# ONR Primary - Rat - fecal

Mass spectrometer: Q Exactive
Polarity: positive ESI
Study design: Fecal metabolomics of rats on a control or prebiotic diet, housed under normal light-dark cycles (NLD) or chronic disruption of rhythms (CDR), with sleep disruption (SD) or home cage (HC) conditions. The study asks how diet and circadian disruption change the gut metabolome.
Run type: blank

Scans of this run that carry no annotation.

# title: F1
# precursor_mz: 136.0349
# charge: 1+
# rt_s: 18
76.9332/25
84.9598/32
90.9477/15
99.0033/16
102.9702/10
113.0188/41
117.9595/19
121.9660/15
122.0192/100
136.0347/30
//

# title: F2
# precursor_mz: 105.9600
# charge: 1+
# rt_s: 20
55.9349/33
56.9652/12
64.9277/7
72.9374/48
87.0041/44
88.0217/100
88.9322/6
88.9526/26
90.9477/30
105.9631/21
//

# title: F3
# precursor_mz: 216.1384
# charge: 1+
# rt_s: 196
80.9481/28
151.9386/7
157.0260/8
188.1071/17
216.1385/100
//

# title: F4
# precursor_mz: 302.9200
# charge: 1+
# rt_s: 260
88.0216/100
201.9413/15
302.9167/29
//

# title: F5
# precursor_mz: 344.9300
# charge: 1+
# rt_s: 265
86.0059/14
88.0216/92
130.0322/95
194.0101/8
201.9415/40
243.9536/4
344.9282/100
//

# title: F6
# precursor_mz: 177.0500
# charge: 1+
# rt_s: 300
119.0495/13
128.9510/15
134.0956/5
135.9455/5
149.0233/100
153.9367/7
//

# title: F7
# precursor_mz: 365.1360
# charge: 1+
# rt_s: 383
100.9067/4
184.8899/15
214.1549/5
365.1361/100
//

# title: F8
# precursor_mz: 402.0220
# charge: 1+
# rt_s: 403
100.0215/32
160.0218/8
189.0485/12
191.9935/18
194.0095/15
203.0637/35
206.0097/18
235.0359/100
236.0437/24
283.2624/7
//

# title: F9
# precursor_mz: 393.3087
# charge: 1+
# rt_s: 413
71.0861/2
89.0598/2
89.9371/2
108.1335/2
133.0853/2
316.3027/2
393.3102/100
//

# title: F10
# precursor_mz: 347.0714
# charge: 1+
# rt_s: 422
57.0703/47
59.9908/27
90.9766/7
116.0529/83
142.9834/23
172.1154/100
184.8890/14
204.0884/6
227.0773/91
347.0733/5
//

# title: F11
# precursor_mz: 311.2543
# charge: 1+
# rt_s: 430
90.9765/6
184.8892/12
241.7486/6
247.0191/7
311.2550/100
//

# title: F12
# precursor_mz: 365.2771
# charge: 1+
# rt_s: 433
64.0724/4
73.8959/4
85.9184/4
131.9151/5
184.8889/37
282.2797/7
323.2755/100
324.2773/27
365.2786/98
//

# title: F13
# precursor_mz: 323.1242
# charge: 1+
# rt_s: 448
57.0703/100
80.9481/7
90.9768/6
156.1385/60
//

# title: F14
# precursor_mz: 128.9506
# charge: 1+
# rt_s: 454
55.9348/40
59.9306/26
85.0069/100
86.0064/14
88.0757/29
94.0120/9
104.9517/15
112.9667/53
118.9672/23
128.9505/56
//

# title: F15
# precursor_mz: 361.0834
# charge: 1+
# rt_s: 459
57.0704/39
59.9907/16
116.0528/80
172.1154/100
//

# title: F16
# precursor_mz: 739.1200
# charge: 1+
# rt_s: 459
57.0705/26
59.9909/10
116.0529/65
172.1156/100
224.8232/6
298.3678/6
401.0277/35
407.0961/6
486.1239/6
502.2852/6
//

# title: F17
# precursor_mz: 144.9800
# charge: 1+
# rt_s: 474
62.9294/19
103.9555/13
121.9661/100
144.9821/5
//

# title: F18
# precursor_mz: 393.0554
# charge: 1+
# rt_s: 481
57.0703/14
59.9906/8
116.0529/27
172.1153/30
204.0870/4
350.3027/11
351.3063/100
352.3090/20
//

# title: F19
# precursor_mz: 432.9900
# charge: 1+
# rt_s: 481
57.0704/48
59.9907/26
116.0528/96
172.1154/100
173.1184/5
//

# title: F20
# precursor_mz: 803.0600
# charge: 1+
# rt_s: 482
57.0703/27
59.9906/9
116.0528/54
172.1154/100
245.0206/5
294.3169/6
334.3473/6
432.9936/27
471.1068/7
485.7508/6
//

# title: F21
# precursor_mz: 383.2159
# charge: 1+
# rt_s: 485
57.0703/44
59.9907/17
116.0529/76
172.1154/100
173.1186/5
383.2149/6
//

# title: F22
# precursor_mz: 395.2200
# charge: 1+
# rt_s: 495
116.9719/22
116.9847/20
158.9950/25
173.0105/39
174.9898/64
177.0056/33
189.0058/74
313.1669/34
331.1781/100
349.1888/45
//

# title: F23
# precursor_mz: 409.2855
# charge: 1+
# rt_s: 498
62.9107/2
128.0139/34
282.2787/37
409.2856/100
//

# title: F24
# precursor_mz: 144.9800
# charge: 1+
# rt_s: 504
62.9294/19
103.9555/13
121.9661/100
144.9821/6
//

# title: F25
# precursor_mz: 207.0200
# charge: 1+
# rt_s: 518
115.9641/100
116.9718/4
133.9746/33
156.9910/6
165.9913/7
184.0015/12
//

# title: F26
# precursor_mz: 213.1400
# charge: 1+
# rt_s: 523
52.9295/7
78.9168/8
82.8860/9
88.0756/17
121.9569/17
129.0476/15
139.9671/9
145.0431/44
146.8740/9
213.1415/100
//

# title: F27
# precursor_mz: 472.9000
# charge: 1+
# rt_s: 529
64.9778/95
90.9769/7
153.8100/6
184.8888/11
193.9923/7
200.9522/100
230.7643/8
451.4933/6
//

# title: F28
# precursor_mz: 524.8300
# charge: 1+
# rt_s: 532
87.0581/6
108.9693/6
184.8889/100
185.8912/7
206.1227/6
252.8760/59
320.8644/37
//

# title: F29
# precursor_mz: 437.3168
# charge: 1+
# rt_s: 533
52.9619/5
59.9081/5
124.9238/5
128.0139/35
184.8883/7
247.0704/6
285.0327/6
290.3225/6
310.3101/36
437.3174/100
//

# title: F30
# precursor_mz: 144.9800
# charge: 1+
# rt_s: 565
62.9294/19
103.9555/12
121.9661/100
144.9821/6
//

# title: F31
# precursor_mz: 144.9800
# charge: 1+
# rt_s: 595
62.9295/17
103.9555/12
121.9661/100
144.9821/6
//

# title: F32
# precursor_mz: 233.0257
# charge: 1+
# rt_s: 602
87.9726/7
87.9768/56
104.0083/100
105.0038/10
144.9278/8
147.0144/29
187.8827/7
198.2237/6
//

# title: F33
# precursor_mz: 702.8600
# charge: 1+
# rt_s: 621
60.0895/4
90.9766/54
158.9641/65
226.9512/100
362.9254/6
//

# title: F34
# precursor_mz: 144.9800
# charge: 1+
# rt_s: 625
62.9294/17
103.9555/13
121.9661/100
144.9820/6
//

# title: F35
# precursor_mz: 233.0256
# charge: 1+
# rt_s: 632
56.0122/6
62.9824/7
87.9770/73
104.0082/100
147.0147/29
//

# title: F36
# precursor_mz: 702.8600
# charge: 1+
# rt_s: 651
90.9767/53
154.1286/7
158.9643/68
193.9315/6
226.9512/100
345.0236/7
382.3701/5
660.0763/6
//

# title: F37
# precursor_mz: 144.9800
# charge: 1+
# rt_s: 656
62.9294/19
103.9555/13
121.9660/100
144.9820/6
//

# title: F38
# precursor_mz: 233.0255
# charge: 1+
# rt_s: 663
87.9771/50
104.0081/100
105.0035/12
145.9510/7
147.0138/30
174.1267/11
//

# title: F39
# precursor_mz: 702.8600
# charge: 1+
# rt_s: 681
78.0854/5
90.9764/47
158.9639/52
226.9519/100
362.9266/10
382.4345/6
620.9341/6
//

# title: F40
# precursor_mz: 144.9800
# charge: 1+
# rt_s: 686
62.9294/17
103.9555/13
121.9660/100
144.9820/5
//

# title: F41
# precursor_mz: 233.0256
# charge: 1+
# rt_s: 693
52.9533/5
53.9297/5
56.9865/5
62.9818/6
72.9614/6
87.9771/54
104.0083/100
147.0141/12
210.8978/6
//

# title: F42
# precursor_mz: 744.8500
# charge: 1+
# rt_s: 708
64.9778/57
90.9767/7
200.9521/100
226.9519/6
336.9266/23
404.9141/6
//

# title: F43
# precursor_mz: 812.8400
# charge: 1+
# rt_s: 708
64.9777/54
90.9767/8
158.9642/7
200.9521/100
226.9515/8
336.9269/26
404.9147/7
//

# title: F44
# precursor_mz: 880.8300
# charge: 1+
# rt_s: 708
64.9778/47
90.9765/10
158.9643/5
200.9522/100
226.9514/12
336.9271/17
//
